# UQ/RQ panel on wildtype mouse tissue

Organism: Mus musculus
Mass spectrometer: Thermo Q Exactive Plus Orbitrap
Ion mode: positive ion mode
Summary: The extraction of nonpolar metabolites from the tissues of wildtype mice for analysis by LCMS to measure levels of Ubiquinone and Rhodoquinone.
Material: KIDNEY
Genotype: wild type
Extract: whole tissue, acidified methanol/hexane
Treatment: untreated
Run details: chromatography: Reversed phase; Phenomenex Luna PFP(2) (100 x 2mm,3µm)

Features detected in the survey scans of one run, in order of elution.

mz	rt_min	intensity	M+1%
747.526	4.07	3.4e4	-
938.454	4.07	2.3e4	53
630.464	4.07	2.0e4	-
952.580	4.07	1.8e4	-
694.533	4.07	1.7e4	-
645.495	4.08	3.6e4	-
701.412	4.08	2.5e4	-
878.503	4.09	5.4e4	-
723.510	4.09	5.0e4	-
621.444	4.09	4.9e4	-
820.500	4.09	4.6e4	-
612.176	4.09	3.1e4	-
657.228	4.09	2.4e4	-
613.176	4.09	2.1e4	-
874.768	4.09	1.7e4	-
908.542	4.10	3.0e4	-
710.495	4.10	2.1e4	-
795.459	4.10	2.1e4	-
660.492	4.11	4.3e4	-
638.656	4.11	2.7e4	-
731.569	4.11	2.7e4	-
804.597	4.11	2.6e4	-
636.485	4.11	2.0e4	-
778.213	4.12	5.0e4	74
968.706	4.12	4.9e4	-
645.508	4.12	4.7e4	-
717.559	4.12	4.4e4	-
960.705	4.12	4.2e4	-
615.481	4.12	3.0e4	-
721.476	4.12	2.6e4	-
962.710	4.12	1.9e4	-
897.735	4.12	1.9e4	-
982.680	4.12	1.7e4	-
628.597	4.13	2.0e4	-
907.554	4.14	4.4e4	-
674.502	4.14	3.8e4	-
775.574	4.14	3.0e4	-
867.679	4.14	2.8e4	-
876.667	4.14	2.6e4	-
702.407	4.14	2.3e4	-
699.408	4.14	1.8e4	-
898.763	4.14	1.8e4	-
855.604	4.14	1.7e4	-
723.521	4.15	4.1e4	-
649.483	4.15	3.5e4	-
879.494	4.15	3.1e4	-
795.442	4.15	3.0e4	-
696.512	4.16	3.2e4	-
637.393	4.16	2.1e4	-
992.709	4.17	5.6e4	50
774.579	4.17	4.9e4	-
832.641	4.17	4.1e4	-
679.482	4.17	3.6e4	-
952.721	4.17	3.2e4	-
858.508	4.17	2.6e4	-
926.682	4.17	2.6e4	-
682.479	4.17	2.6e4	-
605.404	4.17	2.4e4	-
737.540	4.17	2.3e4	-
833.632	4.17	2.3e4	-
818.626	4.17	2.2e4	-
868.135	4.17	2.1e4	-
694.028	4.18	5.7e4	-
665.009	4.18	5.2e4	19
810.105	4.18	4.4e4	-
698.527	4.18	4.4e4	-
608.475	4.18	4.0e4	-
810.597	4.18	3.9e4	-
692.530	4.18	3.8e4	-
759.572	4.18	3.5e4	-
704.517	4.18	3.4e4	-
920.714	4.18	2.7e4	-
967.693	4.18	2.6e4	-
929.230	4.18	2.4e4	-
607.475	4.18	2.1e4	-
928.239	4.18	2.1e4	-
957.705	4.18	1.7e4	-
619.962	4.19	5.5e4	28
723.044	4.19	5.2e4	25
616.463	4.19	4.9e4	-
714.540	4.19	4.3e4	-
626.488	4.19	4.2e4	-
610.500	4.19	3.9e4	47
698.534	4.19	3.7e4	-
773.427	4.19	3.4e4	-
896.714	4.19	3.1e4	67
962.578	4.19	3.1e4	-
802.599	4.19	3.0e4	-
839.643	4.19	2.8e4	-
743.563	4.19	2.6e4	-
817.441	4.19	2.5e4	-
919.696	4.19	2.5e4	-
636.499	4.19	2.5e4	-
679.008	4.19	2.3e4	-
796.615	4.19	2.3e4	-
804.616	4.19	2.1e4	-
766.068	4.19	1.9e4	-
914.633	4.19	1.8e4	-
863.625	4.19	1.7e4	-
669.527	4.19	1.7e4	-
910.678	4.20	4.5e4	-
839.118	4.20	3.4e4	-
712.557	4.20	2.9e4	-
705.502	4.20	2.7e4	-
631.459	4.20	2.5e4	-
666.552	4.20	2.5e4	-
730.423	4.20	2.4e4	-
833.605	4.20	1.9e4	-
917.687	4.20	1.7e4	-
885.664	4.20	1.6e4	-
809.605	4.21	5.3e4	-
699.519	4.21	2.5e4	-
852.118	4.21	2.4e4	-
646.490	4.21	2.0e4	-
852.626	4.22	4.6e4	-
649.495	4.22	4.4e4	-
684.571	4.22	4.3e4	-
781.087	4.22	4.2e4	-
742.551	4.22	4.1e4	-
701.565	4.22	3.7e4	-
788.614	4.22	3.6e4	-
654.516	4.22	3.6e4	-
928.640	4.22	3.0e4	68
761.593	4.22	2.9e4	-
839.132	4.22	2.7e4	-
860.670	4.22	2.7e4	-
939.505	4.22	2.6e4	-
708.029	4.22	2.5e4	-
818.609	4.22	2.5e4	-
844.619	4.22	2.3e4	-
693.022	4.22	2.1e4	-
889.654	4.22	2.0e4	-
990.731	4.22	1.9e4	-
897.155	4.22	1.7e4	-
651.541	4.22	1.6e4	-
670.521	4.23	3.6e4	-
731.538	4.23	3.5e4	-
816.648	4.23	3.3e4	-
830.624	4.23	3.3e4	76
820.625	4.23	2.7e4	-
817.598	4.23	2.5e4	-
881.134	4.23	2.3e4	-
868.149	4.23	2.3e4	-
904.702	4.23	2.1e4	-
627.487	4.23	2.0e4	-
655.379	4.23	2.0e4	-
853.593	4.23	1.9e4	-
711.585	4.23	1.8e4	-
649.986	4.23	1.8e4	-
872.624	4.23	1.8e4	-
732.558	4.24	5.4e4	55
607.386	4.24	5.3e4	-
880.641	4.24	4.8e4	-
867.669	4.24	4.7e4	-
881.642	4.24	4.7e4	-
652.553	4.24	4.6e4	49
640.540	4.24	4.6e4	-
879.285	4.24	4.5e4	49
616.469	4.24	4.4e4	-
679.470	4.24	3.9e4	-
770.589	4.24	3.8e4	-
615.588	4.24	3.5e4	-
629.511	4.24	3.5e4	-
617.469	4.24	3.2e4	-
625.393	4.24	3.2e4	-
626.499	4.24	3.1e4	-
741.559	4.24	3.1e4	-
702.415	4.24	2.8e4	-
860.657	4.24	2.8e4	-
804.596	4.24	2.6e4	-
767.519	4.24	2.5e4	-
933.705	4.24	2.3e4	-
827.631	4.24	2.3e4	-
737.048	4.24	2.3e4	-
835.582	4.24	2.2e4	-
924.733	4.24	2.2e4	-
655.493	4.24	2.1e4	-
848.647	4.24	2.1e4	-
888.635	4.24	2.1e4	-
989.705	4.24	2.0e4	-
821.610	4.24	1.9e4	-
874.781	4.24	1.8e4	-
646.507	4.24	1.6e4	-
942.710	4.24	1.5e4	-
707.530	4.25	5.5e4	-
851.622	4.25	5.0e4	-
896.695	4.25	4.2e4	-
771.587	4.25	4.0e4	-
726.550	4.25	3.9e4	-
908.689	4.25	3.6e4	-
721.573	4.25	2.8e4	-
956.728	4.26	3.4e4	73
624.548	4.26	3.2e4	43
814.644	4.26	2.8e4	-
828.627	4.26	2.8e4	-
713.547	4.26	2.3e4	-
901.630	4.26	2.2e4	-
954.708	4.26	1.7e4	-
809.624	4.27	3.6e4	-
715.557	4.27	3.0e4	-
779.596	4.27	2.3e4	-
845.629	4.27	2.1e4	-
669.513	4.27	2.1e4	-
902.654	4.27	1.8e4	-
660.491	4.28	3.3e4	-
755.568	4.28	3.0e4	-
990.681	4.28	2.8e4	-
952.709	4.28	1.6e4	-
939.713	4.28	1.6e4	-
909.692	4.29	5.6e4	-
894.718	4.29	4.7e4	-
866.676	4.29	4.5e4	-
686.400	4.29	4.3e4	-
796.648	4.29	3.6e4	-
622.548	4.29	3.5e4	-
884.683	4.29	3.4e4	-
852.123	4.29	3.4e4	-
881.295	4.29	3.4e4	-
882.663	4.29	3.3e4	-
633.992	4.29	3.2e4	-
683.519	4.29	3.2e4	-
842.655	4.29	3.0e4	-
618.478	4.29	3.0e4	-
630.500	4.29	2.9e4	-
656.621	4.29	2.8e4	-
892.687	4.29	2.7e4	-
956.739	4.29	2.7e4	-
604.534	4.29	2.4e4	-
754.624	4.29	2.4e4	-
915.682	4.29	2.2e4	-
904.678	4.29	2.2e4	-
887.653	4.29	1.9e4	-
974.720	4.29	1.9e4	-
649.440	4.29	1.8e4	-
905.668	4.29	1.8e4	-
948.714	4.29	1.7e4	-
900.641	4.29	1.7e4	-
616.588	4.29	1.7e4	-
930.680	4.29	1.6e4	-
601.481	4.30	4.8e4	-
663.013	4.30	4.2e4	-
659.521	4.30	3.7e4	-
746.564	4.30	3.4e4	-
989.721	4.30	3.1e4	-
829.628	4.30	3.0e4	-
881.661	4.30	3.0e4	-
714.559	4.30	2.6e4	-
639.584	4.30	2.3e4	-
727.558	4.30	2.3e4	-
874.634	4.30	2.0e4	-
665.001	4.30	1.8e4	-
910.170	4.30	1.8e4	-
875.634	4.30	1.8e4	-
953.711	4.30	1.6e4	-
773.432	4.31	3.0e4	-
710.501	4.31	2.6e4	-
695.597	4.31	2.4e4	-
988.730	4.32	3.8e4	-
891.687	4.32	2.5e4	-
969.710	4.32	2.3e4	-
655.494	4.32	2.2e4	-
702.398	4.32	2.0e4	-
747.538	4.32	2.0e4	-
980.727	4.32	1.9e4	-
722.037	4.32	1.8e4	-
859.669	4.32	1.7e4	-
868.684	4.33	4.9e4	-
742.576	4.33	3.6e4	-
699.555	4.33	3.4e4	-
813.628	4.33	3.3e4	-
618.487	4.33	3.2e4	-
619.418	4.33	2.1e4	-
811.654	4.33	2.0e4	-
996.741	4.33	1.9e4	-
637.554	4.33	1.6e4	-
763.562	4.33	1.6e4	-
767.642	4.33	1.6e4	-
689.519	4.34	4.0e4	-
756.603	4.34	3.6e4	-
809.664	4.34	3.0e4	-
926.251	4.34	2.9e4	77
883.682	4.34	2.9e4	-
650.559	4.34	2.8e4	-
938.725	4.34	2.8e4	-
968.718	4.34	2.5e4	-
944.725	4.34	2.4e4	-
990.724	4.34	2.3e4	-
751.515	4.34	2.3e4	-
923.762	4.34	2.3e4	-
623.554	4.34	1.9e4	-
669.525	4.34	1.6e4	-
830.651	4.36	5.4e4	67
994.720	4.36	5.4e4	65
869.702	4.36	4.4e4	-
635.453	4.36	3.6e4	-
782.219	4.36	3.6e4	-
746.554	4.36	3.4e4	-
970.736	4.36	3.3e4	-
738.636	4.36	3.2e4	-
713.562	4.36	3.0e4	-
725.505	4.36	3.0e4	-
954.728	4.36	3.0e4	-
946.718	4.36	2.7e4	-
610.527	4.36	2.6e4	-
837.660	4.36	2.2e4	-
975.738	4.36	2.2e4	-
623.544	4.36	2.0e4	-
947.734	4.36	2.0e4	-
751.057	4.36	1.9e4	-
727.570	4.36	1.8e4	-
790.648	4.36	1.7e4	-
985.727	4.36	1.7e4	-
743.576	4.37	3.0e4	-
783.661	4.37	2.9e4	-
649.534	4.37	2.0e4	-
984.757	4.37	1.8e4	-
771.614	4.38	3.9e4	-
754.534	4.38	3.1e4	-
854.690	4.38	3.0e4	-
687.556	4.38	2.9e4	-
855.680	4.38	2.8e4	76
975.755	4.38	1.7e4	-
832.695	4.39	3.8e4	-
698.542	4.39	3.3e4	-
733.555	4.39	3.1e4	-
831.636	4.39	2.3e4	-
654.586	4.39	2.2e4	-
966.735	4.39	2.0e4	-
606.531	4.39	2.0e4	-
899.645	4.39	1.7e4	-
982.737	4.39	1.6e4	-
656.228	4.40	5.6e4	-
917.706	4.40	5.5e4	-
613.613	4.40	5.5e4	-
684.540	4.40	5.1e4	-
869.711	4.40	5.0e4	-
694.603	4.40	4.7e4	-
658.518	4.40	4.6e4	-
679.460	4.40	4.5e4	-
760.572	4.40	4.3e4	-
894.174	4.40	4.3e4	30
773.445	4.40	4.2e4	-
891.696	4.40	4.0e4	-
892.693	4.40	3.9e4	-
941.723	4.40	3.8e4	-
774.590	4.40	3.7e4	-
630.619	4.40	3.7e4	-
775.586	4.40	3.6e4	-
898.755	4.40	3.6e4	-
801.604	4.40	3.5e4	-
936.710	4.40	3.5e4	-
636.562	4.40	3.5e4	62
907.682	4.40	3.4e4	-
785.586	4.40	3.4e4	-
826.681	4.40	3.1e4	-
927.737	4.40	2.9e4	-
945.731	4.40	2.7e4	-
676.530	4.40	2.7e4	-
639.576	4.40	2.7e4	-
710.623	4.40	2.6e4	-
942.713	4.40	2.6e4	-
842.683	4.40	2.4e4	-
985.751	4.40	2.2e4	-
781.651	4.40	2.1e4	-
714.567	4.40	2.1e4	-
902.674	4.40	1.9e4	-
901.661	4.40	1.8e4	-
669.417	4.40	1.8e4	-
930.689	4.40	1.8e4	-
765.652	4.40	1.8e4	-
627.501	4.40	1.7e4	-
600.609	4.40	1.7e4	-
687.396	4.40	1.6e4	-
920.727	4.41	4.7e4	-
923.731	4.41	4.6e4	81
666.605	4.41	3.5e4	-
815.618	4.41	3.4e4	-
770.617	4.41	3.0e4	-
812.659	4.41	3.0e4	-
622.552	4.41	2.9e4	-
611.354	4.41	2.9e4	-
931.679	4.41	2.6e4	-
752.642	4.41	2.5e4	-
682.606	4.41	2.5e4	-
695.617	4.41	2.3e4	-
878.717	4.41	2.2e4	-
992.743	4.41	2.0e4	-
723.620	4.41	1.8e4	-
861.617	4.41	1.6e4	-
900.662	4.41	1.6e4	-
703.578	4.42	4.4e4	-
827.600	4.42	4.2e4	-
797.652	4.42	3.4e4	-
912.735	4.42	3.0e4	-
812.649	4.42	2.8e4	-
601.464	4.42	2.6e4	-
964.725	4.42	2.4e4	-
789.611	4.42	2.2e4	-
620.538	4.42	2.0e4	-
948.724	4.42	1.9e4	-
